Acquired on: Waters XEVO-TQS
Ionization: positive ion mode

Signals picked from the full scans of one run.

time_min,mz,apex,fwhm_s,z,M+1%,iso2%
0.37,496.646,6.8e6,22,-,-,-
0.37,460.095,6.4e6,51,-,-,-
0.42,628.507,9.0e6,41,-,-,-
0.42,305.692,8.5e6,25,-,-,-
0.47,584.853,8.7e6,44,-,-,-
0.53,496.518,6.8e6,35,-,-,-
0.53,609.881,6.6e6,25,-,-,-
0.58,622.682,7.1e6,41,-,-,-
0.69,606.616,6.8e6,25,-,-,-
0.69,430.329,6.5e6,25,-,-,-
0.74,606.552,7.4e6,22,-,-,-
0.74,430.457,6.7e6,28,-,-,-
0.74,684.002,6.6e6,41,-,-,-
0.74,517.898,6.3e6,28,-,-,-
0.79,562.513,8.5e6,38,-,-,-
0.79,430.201,7.4e6,22,-,-,-
0.79,408.245,6.2e6,16,-,-,-
0.84,539.982,7.8e6,19,-,-,-
0.84,540.686,7.7e6,16,-,-,-
0.90,584.021,8.0e6,44,-,-,-
0.90,798.319,7.3e6,28,-,-,-
0.90,578.644,7.3e6,28,-,-,-
0.90,628.763,6.5e6,22,-,-,-
0.90,117.857,5.8e6,16,-,-,-
0.90,402.676,5.8e6,25,-,-,-
1.21,488.069,5.8e7,25,-,-,-
1.21,487.941,5.7e7,25,-,-,-
1.21,487.877,5.1e7,19,-,-,-
1.21,487.813,4.6e7,19,-,-,-
1.21,487.749,4.3e7,13,-,-,-
1.21,489.669,9.5e6,101,-,-,-
1.27,752.042,8.1e7,16,-,-,-
1.27,752.106,7.6e7,16,-,-,-
1.27,752.170,7.5e7,13,-,-,-
1.27,752.362,7.4e7,16,-,-,-
1.27,752.234,7.2e7,16,-,-,-
1.27,752.490,7.0e7,16,-,-,-
1.27,751.978,6.8e7,13,-,-,-
1.27,752.426,6.7e7,16,-,-,-
1.27,752.298,6.6e7,16,-,-,-
